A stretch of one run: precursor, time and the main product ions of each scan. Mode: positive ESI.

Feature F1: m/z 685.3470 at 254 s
**faint (0-10%)** 136.088, 457.246, 191.112
**moderate (10-50%)** 173.100, 107.052, 209.121
**intense (50-100%)** 135.084

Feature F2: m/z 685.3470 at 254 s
**faint (0-10%)** 209.123, 136.087, 457.245
**moderate (10-50%)** 173.101, 107.052
**intense (50-100%)** 135.084

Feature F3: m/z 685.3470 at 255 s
**faint (0-10%)** 136.088
**moderate (10-50%)** 173.100, 107.052, 209.122
**intense (50-100%)** 135.084

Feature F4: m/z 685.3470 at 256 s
**faint (0-10%)** 136.085, 457.242
**moderate (10-50%)** 173.100, 107.053, 209.123
**intense (50-100%)** 135.084

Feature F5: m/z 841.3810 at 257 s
**faint (0-10%)** 781.372, 781.323, 117.055, 173.097, 830.396, 377.169, 725.346, 441.123, 710.290, 728.682
**intense (50-100%)** 841.390

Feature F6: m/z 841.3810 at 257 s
**faint (0-10%)** 540.856, 117.058, 560.014, 781.366
**intense (50-100%)** 841.389

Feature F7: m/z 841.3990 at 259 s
**faint (0-10%)** 781.364, 173.100, 117.057, 725.331, 135.083
**intense (50-100%)** 841.388

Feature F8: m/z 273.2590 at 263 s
**faint (0-10%)** 212.254, 151.959, 175.908, 131.917, 212.237, 135.048, 79.054, 133.107, 165.072
**moderate (10-50%)** 148.023, 231.252, 147.916, 135.039
**intense (50-100%)** 230.255

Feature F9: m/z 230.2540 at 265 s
**faint (0-10%)** 108.022, 139.064, 127.057, 78.988, 204.077, 78.050, 129.075, 97.067
**moderate (10-50%)** 95.053, 77.042, 105.035, 152.053, 96.059
**intense (50-100%)** 151.043

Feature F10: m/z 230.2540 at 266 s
**faint (0-10%)** 123.048, 78.046
**moderate (10-50%)** 77.042, 95.049, 108.025, 105.037, 152.046
**intense (50-100%)** 151.043

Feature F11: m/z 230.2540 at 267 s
**faint (0-10%)** 168.057
**moderate (10-50%)** 95.052, 105.038, 77.040, 152.044, 108.024
**intense (50-100%)** 151.042

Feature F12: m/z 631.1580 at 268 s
**faint (0-10%)** 208.077, 164.049, 385.094, 95.088, 235.076, 429.115
**moderate (10-50%)** 163.042, 193.051, 149.026, 399.102, 297.038, 341.074
**intense (50-100%)** 207.070, 237.079

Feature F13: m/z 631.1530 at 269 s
**faint (0-10%)** 385.096, 208.073, 386.097, 188.146, 399.126, 341.072, 135.044
**moderate (10-50%)** 163.043, 193.052, 631.151, 149.027, 400.116
**intense (50-100%)** 207.069, 237.077

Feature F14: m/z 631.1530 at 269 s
**faint (0-10%)** 399.112, 164.046, 429.112, 429.140
**moderate (10-50%)** 193.055, 237.081, 163.043, 208.074, 149.030
**intense (50-100%)** 207.070

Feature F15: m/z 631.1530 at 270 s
**faint (0-10%)** 208.070, 341.067, 238.089, 149.020, 313.076, 385.122
**moderate (10-50%)** 193.053, 149.032, 429.125, 385.091, 399.114
**intense (50-100%)** 207.069, 237.081, 163.043

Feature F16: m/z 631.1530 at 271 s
**faint (0-10%)** 149.013, 149.028, 194.062, 385.099
**moderate (10-50%)** 193.052, 208.070, 238.078, 594.733, 392.254, 342.080, 429.117
**intense (50-100%)** 207.071, 237.080, 163.038

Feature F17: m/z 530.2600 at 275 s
**moderate (10-50%)** 116.058, 298.090, 360.090, 209.154, 387.235, 256.134, 209.036, 456.791, 107.057, 226.058, 401.196, 476.343, 257.141
**intense (50-100%)** 332.097

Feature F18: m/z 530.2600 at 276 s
**moderate (10-50%)** 297.127, 208.974, 474.814, 300.105, 256.143, 456.803, 383.163, 197.046, 286.075
**intense (50-100%)** 288.105, 332.090, 298.086, 212.039, 327.196

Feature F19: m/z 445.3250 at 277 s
**faint (0-10%)** 147.118, 288.199, 200.158, 354.323, 134.075, 135.054, 348.828, 236.070, 124.042, 195.122, 330.816
**moderate (10-50%)** 347.822, 180.099
**intense (50-100%)** 445.324

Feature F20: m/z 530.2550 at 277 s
**moderate (10-50%)** 86.104, 242.140, 468.394, 269.090, 456.819, 313.107, 133.068, 147.123, 196.035, 288.126, 280.163, 316.115
**intense (50-100%)** 197.049, 332.095

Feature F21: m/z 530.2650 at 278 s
**moderate (10-50%)** 387.241, 478.764, 199.115, 276.148, 207.028
**intense (50-100%)** 474.828, 400.183, 184.041, 161.069, 256.139, 298.087, 274.142, 293.900, 306.193

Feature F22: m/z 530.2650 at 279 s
**moderate (10-50%)** 515.247, 212.035, 315.289, 397.213, 172.099, 173.016, 293.143, 298.097
**intense (50-100%)** 309.084, 286.086, 149.041, 197.044, 210.963, 360.111

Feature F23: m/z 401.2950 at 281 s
**faint (0-10%)** 188.079, 92.086, 132.088, 88.083, 183.111, 109.052, 258.162, 107.053, 141.073, 192.859, 224.107
**moderate (10-50%)** 177.170, 106.076
**intense (50-100%)** 401.294

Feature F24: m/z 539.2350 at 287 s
**faint (0-10%)** 480.192, 135.076, 467.750, 468.766
**moderate (10-50%)** 131.071, 480.284, 305.157, 480.230, 100.076, 145.067
**intense (50-100%)** 479.209, 117.058, 173.099, 539.230

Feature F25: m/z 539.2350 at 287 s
**faint (0-10%)** 145.069, 293.161, 135.085, 305.155, 465.222, 407.177, 486.753, 491.287, 191.108
**moderate (10-50%)** 173.099, 465.191, 480.214
**intense (50-100%)** 479.208, 539.230

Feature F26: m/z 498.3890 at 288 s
**faint (0-10%)** 173.082, 237.155, 173.103, 79.060, 144.107, 81.075, 105.071, 289.066, 149.101, 318.120
**moderate (10-50%)** 498.388, 480.382
**intense (50-100%)** 236.154

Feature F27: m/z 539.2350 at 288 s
**faint (0-10%)** 118.060, 465.222, 135.081, 145.107, 226.885, 466.211
**moderate (10-50%)** 465.195, 131.069, 117.058, 480.205, 191.111, 279.818
**intense (50-100%)** 479.214, 173.103

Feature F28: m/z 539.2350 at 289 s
**faint (0-10%)** 480.217, 117.061, 479.284
**moderate (10-50%)** 131.071, 539.239, 465.200, 118.053, 174.099, 264.104, 354.202, 167.856, 135.086
**intense (50-100%)** 479.209, 173.099

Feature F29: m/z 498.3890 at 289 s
**faint (0-10%)** 147.084, 131.049, 237.163, 171.090, 85.030, 480.385, 117.073, 131.073, 159.071, 276.092, 457.253
**moderate (10-50%)** 144.106, 498.389
**intense (50-100%)** 236.157

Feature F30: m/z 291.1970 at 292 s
**faint (0-10%)** 250.196, 191.111, 218.132, 175.079, 234.161
**moderate (10-50%)** 203.110, 217.129, 219.142
**intense (50-100%)** 249.191, 233.159

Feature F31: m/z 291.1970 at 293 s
**faint (0-10%)** 234.163, 217.126, 250.193, 191.113
**moderate (10-50%)** 203.113, 219.140
**intense (50-100%)** 249.190, 233.158

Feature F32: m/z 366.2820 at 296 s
**faint (0-10%)** 156.083, 95.067
**moderate (10-50%)** 81.048, 139.073
**intense (50-100%)** 138.069

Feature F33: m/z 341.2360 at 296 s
**faint (0-10%)** 65.045, 163.038
**moderate (10-50%)** 130.071, 258.892, 91.057, 107.050, 144.065, 88.026, 121.065, 103.060, 141.074, 161.063, 77.041
**intense (50-100%)** 135.049

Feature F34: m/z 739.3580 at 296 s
**faint (0-10%)** 509.283, 207.071, 721.327, 434.304, 519.252, 505.231, 191.114, 428.281, 649.302, 76.111, 409.268, 209.120, 135.081
**intense (50-100%)** 739.359

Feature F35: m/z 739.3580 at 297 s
**faint (0-10%)** 410.243, 198.031, 665.331, 135.087, 391.179, 136.061, 584.246, 597.725, 617.467, 213.134, 530.279, 665.307
**moderate (10-50%)** 599.356
**intense (50-100%)** 739.348

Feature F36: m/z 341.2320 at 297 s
**moderate (10-50%)** 107.052, 77.040, 119.053, 163.042, 119.090, 105.073, 121.070, 144.057, 91.058, 173.064, 254.120, 130.065, 131.052
**intense (50-100%)** 135.049

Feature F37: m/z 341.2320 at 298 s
**moderate (10-50%)** 107.053, 163.043, 119.052, 147.049, 127.054, 341.235, 107.062, 94.068, 130.064, 197.102, 162.064, 103.057, 269.147
**intense (50-100%)** 135.047

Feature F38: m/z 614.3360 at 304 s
**faint (0-10%)** 214.120, 464.263, 551.326, 227.131, 121.071, 271.162, 353.187
**moderate (10-50%)** 375.202, 105.074, 507.264, 331.174, 347.177, 273.122
**intense (50-100%)** 614.337

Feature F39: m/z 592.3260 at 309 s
**moderate (10-50%)** 105.075, 155.072, 463.256, 398.214, 89.064, 419.239, 169.091, 291.777, 91.055, 375.213, 552.317, 331.183, 419.222
**intense (50-100%)** 592.333

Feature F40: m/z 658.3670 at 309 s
**faint (0-10%)** 299.135, 336.213, 464.248, 645.186, 598.765, 230.119, 496.732, 89.063, 655.381, 226.146, 471.252
**moderate (10-50%)** 507.280, 224.086
**intense (50-100%)** 658.370

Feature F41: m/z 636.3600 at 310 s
**faint (0-10%)** 419.230, 347.184, 584.819, 441.750, 595.343, 119.057, 433.251, 244.144, 397.720, 448.877
**moderate (10-50%)** 463.261, 105.075, 375.198
**intense (50-100%)** 636.357

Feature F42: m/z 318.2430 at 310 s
**faint (0-10%)** 117.073, 162.095, 103.060, 219.091, 226.088, 130.088, 127.055, 228.187, 107.089, 214.175, 104.055
**moderate (10-50%)** 176.041, 276.902
**intense (50-100%)** 120.084

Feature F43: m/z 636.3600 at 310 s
**faint (0-10%)** 287.152, 185.089, 135.047, 566.748, 507.290, 170.095, 463.742, 169.082, 393.159, 113.062, 441.242, 460.197
**moderate (10-50%)** 375.208
**intense (50-100%)** 636.357

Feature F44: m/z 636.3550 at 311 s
**faint (0-10%)** 111.044, 346.238, 243.115, 214.121, 200.108, 105.071, 546.741, 156.070, 287.145, 435.216, 475.355, 523.270, 392.417
**intense (50-100%)** 636.356

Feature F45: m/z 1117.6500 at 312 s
**faint (0-10%)** 244.134, 214.123, 595.333
**intense (50-100%)** 1117.643

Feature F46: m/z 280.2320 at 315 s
**faint (0-10%)** 82.078, 117.071, 96.093, 180.927, 107.089, 149.138
**moderate (10-50%)** 93.074, 91.057, 77.042, 109.105
**intense (50-100%)** 81.073, 95.088, 79.057, 67.057

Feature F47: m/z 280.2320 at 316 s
**faint (0-10%)** 105.073, 96.093, 145.099, 65.041, 198.936
**moderate (10-50%)** 67.056, 79.058, 93.072, 77.042, 91.057, 107.090, 131.089
**intense (50-100%)** 81.072, 95.089

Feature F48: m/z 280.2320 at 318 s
**moderate (10-50%)** 79.058, 91.057, 198.938, 77.041, 67.057, 135.121, 151.913, 107.093, 65.043, 80.051, 131.092, 93.072
**intense (50-100%)** 81.072, 95.088

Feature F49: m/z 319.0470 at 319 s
**faint (0-10%)** 143.952, 59.994, 171.022, 172.929
**moderate (10-50%)** 116.056, 127.057
**intense (50-100%)** 88.025

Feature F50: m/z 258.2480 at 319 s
**moderate (10-50%)** 72.048, 212.237, 240.234, 204.142, 189.118, 241.251, 156.965, 213.247, 71.092, 180.925, 198.944, 147.068, 128.069
**intense (50-100%)** 230.255

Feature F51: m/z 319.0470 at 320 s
**faint (0-10%)** 59.993, 145.062, 149.910, 120.080, 129.073, 199.186
**moderate (10-50%)** 127.059, 171.018
**intense (50-100%)** 88.025, 116.057

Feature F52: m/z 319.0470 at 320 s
**faint (0-10%)** 89.024, 59.993, 88.060, 148.032, 72.083
**moderate (10-50%)** 127.058, 128.065
**intense (50-100%)** 88.025, 116.056

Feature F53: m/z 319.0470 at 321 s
**faint (0-10%)** 145.070, 59.994, 128.067, 133.916, 171.015, 278.897, 76.958, 89.023, 149.909
**moderate (10-50%)** 116.057
**intense (50-100%)** 88.023, 127.057

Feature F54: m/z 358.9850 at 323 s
**faint (0-10%)** 117.058
**moderate (10-50%)** 127.058
**intense (50-100%)** 116.056, 88.025

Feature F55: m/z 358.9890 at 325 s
**faint (0-10%)** 117.058
**moderate (10-50%)** 127.058
**intense (50-100%)** 116.056, 88.025

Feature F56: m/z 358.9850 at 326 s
**faint (0-10%)** 59.994, 134.003, 117.059
**moderate (10-50%)** 127.057
**intense (50-100%)** 116.056, 88.025

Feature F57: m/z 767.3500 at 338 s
**faint (0-10%)** 765.419, 635.265, 243.123, 155.073, 435.227
**intense (50-100%)** 767.350

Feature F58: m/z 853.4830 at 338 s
**faint (0-10%)** 507.285, 419.233, 331.176, 287.151, 199.098, 243.128, 214.122, 200.108, 523.286, 435.222, 155.071, 271.154, 227.128
**intense (50-100%)** 853.481

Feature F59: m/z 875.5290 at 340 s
**faint (0-10%)** 121.069, 131.091, 129.074, 106.076
**moderate (10-50%)** 225.132, 89.063, 133.089
**intense (50-100%)** 105.073

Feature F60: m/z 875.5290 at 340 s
**faint (0-10%)** 87.048, 121.068, 103.055, 175.094, 226.141, 173.102, 131.084
**moderate (10-50%)** 225.132, 89.063, 147.084, 133.091
**intense (50-100%)** 105.074

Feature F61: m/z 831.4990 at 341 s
**faint (0-10%)** 131.088, 149.101, 77.042, 103.059, 148.091, 106.078, 226.136
**moderate (10-50%)** 225.133, 147.085, 133.090, 89.063, 121.068
**intense (50-100%)** 105.073

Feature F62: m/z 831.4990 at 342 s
**faint (0-10%)** 121.068, 106.077, 131.087, 226.137
**moderate (10-50%)** 225.131, 89.062, 133.091, 147.084
**intense (50-100%)** 105.073

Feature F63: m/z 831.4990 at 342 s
**faint (0-10%)** 147.084, 133.089, 131.089, 106.077, 121.066, 103.059
**moderate (10-50%)** 225.131, 89.063
**intense (50-100%)** 105.073

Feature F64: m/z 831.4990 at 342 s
**faint (0-10%)** 147.084, 131.090, 106.076, 226.135
**moderate (10-50%)** 225.133, 89.063, 133.090, 121.069
**intense (50-100%)** 105.073

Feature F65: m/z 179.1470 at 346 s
**faint (0-10%)** 78.989, 67.058
**moderate (10-50%)** 97.065, 105.073, 115.052, 83.056, 81.073, 93.072, 65.041, 81.037, 100.958
**intense (50-100%)** 91.057, 77.040, 79.056

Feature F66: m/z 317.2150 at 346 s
**moderate (10-50%)** 128.060, 145.071
**intense (50-100%)** 127.058

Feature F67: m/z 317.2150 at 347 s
**faint (0-10%)** 145.066
**moderate (10-50%)** 128.065, 117.071
**intense (50-100%)** 127.058

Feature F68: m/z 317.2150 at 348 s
**faint (0-10%)** 126.048, 211.868, 167.195, 117.071, 268.098
**moderate (10-50%)** 128.058, 145.072, 128.070, 272.305, 145.057
**intense (50-100%)** 127.056

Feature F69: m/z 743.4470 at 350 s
**faint (0-10%)** 147.085, 121.067, 131.087, 133.089, 103.057, 149.100, 106.076
**moderate (10-50%)** 225.132, 89.064
**intense (50-100%)** 105.073

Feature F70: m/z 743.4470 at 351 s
**faint (0-10%)** 147.084, 131.092, 106.078, 103.058
**moderate (10-50%)** 225.132, 89.063, 133.088, 121.068
**intense (50-100%)** 105.073

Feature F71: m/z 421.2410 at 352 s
**faint (0-10%)** 322.158, 105.068, 89.064, 288.031, 149.028
**moderate (10-50%)** 221.060, 421.238, 203.045, 147.818
**intense (50-100%)** 146.987, 321.154

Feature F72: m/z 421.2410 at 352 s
**faint (0-10%)** 182.070
**moderate (10-50%)** 321.150, 221.058, 421.242, 141.091, 203.051
**intense (50-100%)** 146.986

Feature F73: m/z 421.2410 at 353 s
**faint (0-10%)** 120.979, 177.984, 240.239, 147.026, 159.069
**moderate (10-50%)** 321.152, 221.059, 421.242, 203.056, 147.988, 141.093
**intense (50-100%)** 146.986

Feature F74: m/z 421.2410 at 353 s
**faint (0-10%)** 141.098, 141.088, 203.043
**moderate (10-50%)** 321.148
**intense (50-100%)** 146.985, 221.058

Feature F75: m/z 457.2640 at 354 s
**moderate (10-50%)** 389.194, 173.027, 113.062, 135.048, 169.034, 198.031, 245.084, 197.027, 269.119, 343.156, 163.043, 298.123
**intense (50-100%)** 388.189, 457.266

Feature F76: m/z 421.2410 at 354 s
**faint (0-10%)** 141.096, 203.053, 120.970, 406.324, 299.252, 141.087, 255.100, 321.303, 351.170
**moderate (10-50%)** 321.145, 322.148, 347.817
**intense (50-100%)** 146.988, 221.063

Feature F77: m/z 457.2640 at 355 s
**moderate (10-50%)** 198.035, 173.025, 343.159, 135.047, 389.194, 163.044, 298.122, 169.031, 245.079, 275.093, 151.044
**intense (50-100%)** 388.195, 113.060, 457.264

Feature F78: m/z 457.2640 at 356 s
**moderate (10-50%)** 389.195, 298.118, 135.047, 173.024, 163.044, 274.090, 344.161, 275.096, 199.037
**intense (50-100%)** 457.263, 388.191, 198.033, 343.157, 169.031

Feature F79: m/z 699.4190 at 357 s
**faint (0-10%)** 106.076, 131.089, 147.086, 133.090, 91.057, 251.144, 165.096, 103.055
**moderate (10-50%)** 121.067, 225.129, 89.064
**intense (50-100%)** 105.073

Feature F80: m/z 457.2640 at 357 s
**moderate (10-50%)** 343.155, 245.081, 135.048, 163.045, 169.031, 173.025, 299.127, 274.081, 129.036, 166.085
**intense (50-100%)** 388.193, 198.031, 457.258, 389.191

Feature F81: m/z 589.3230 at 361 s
**faint (0-10%)** 142.065, 171.066, 259.125, 112.052, 243.115, 287.152, 98.034, 170.095, 200.105, 156.075, 126.066, 215.094
**moderate (10-50%)** 155.071
**intense (50-100%)** 589.321

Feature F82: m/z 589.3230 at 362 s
**faint (0-10%)** 243.126, 485.263, 112.054, 259.127, 111.040, 98.036, 287.163, 341.989, 127.040, 170.102
**moderate (10-50%)** 155.071, 142.065, 171.066
**intense (50-100%)** 589.324

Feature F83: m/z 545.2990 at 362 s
**faint (0-10%)** 127.040, 199.097, 349.171, 215.093, 171.067, 186.089, 217.104, 256.112, 442.235, 128.046, 201.110
**moderate (10-50%)** 111.044, 156.080
**intense (50-100%)** 545.296

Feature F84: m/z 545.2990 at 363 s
**faint (0-10%)** 215.093, 127.039, 111.045, 199.101, 243.121, 141.055, 441.244, 98.039, 112.052, 128.040, 172.112, 186.092
**moderate (10-50%)** 156.080
**intense (50-100%)** 545.297

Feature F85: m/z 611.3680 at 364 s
**faint (0-10%)** 89.062, 147.082, 133.089, 226.138, 93.072
**moderate (10-50%)** 121.068, 225.132, 106.076
**intense (50-100%)** 105.074

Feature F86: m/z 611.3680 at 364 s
**faint (0-10%)** 225.131, 147.084, 91.056, 79.057
**moderate (10-50%)** 121.068, 89.063
**intense (50-100%)** 105.073

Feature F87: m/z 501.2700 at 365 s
**faint (0-10%)** 398.198, 112.052, 171.067, 142.065, 396.190, 324.158, 141.051, 247.116, 199.018, 216.182, 134.061, 145.106
**moderate (10-50%)** 397.203
**intense (50-100%)** 501.271

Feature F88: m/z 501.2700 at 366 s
**faint (0-10%)** 171.066, 112.054, 142.067, 306.141, 324.157, 84.026, 83.011, 97.035, 111.041
**moderate (10-50%)** 397.202, 305.140, 263.113, 199.099
**intense (50-100%)** 501.267

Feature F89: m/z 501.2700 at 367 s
**faint (0-10%)** 305.122, 155.078, 142.071, 171.114, 98.029, 157.086, 111.052, 159.102, 98.041, 186.127, 172.071, 315.123
**moderate (10-50%)** 112.052
**intense (50-100%)** 501.268

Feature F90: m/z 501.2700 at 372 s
**faint (0-10%)** 171.067, 112.055, 263.109, 142.065, 111.048, 83.014, 398.217, 395.205, 155.075, 98.041, 199.109, 234.100
**moderate (10-50%)** 397.206
**intense (50-100%)** 501.270

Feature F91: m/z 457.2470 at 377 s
**moderate (10-50%)** 337.148, 260.075, 257.118, 326.172, 113.070, 281.123, 276.074, 174.062, 291.149, 333.218, 233.113, 290.289
**intense (50-100%)** 324.149, 341.831

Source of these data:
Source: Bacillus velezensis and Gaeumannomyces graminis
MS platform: Xevo G2 Q-Tof
Preparation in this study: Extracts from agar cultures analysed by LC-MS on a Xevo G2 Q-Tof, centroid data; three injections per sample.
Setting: co-culture zone, pathogen side
Treatment: co-culture with G. graminis
Study: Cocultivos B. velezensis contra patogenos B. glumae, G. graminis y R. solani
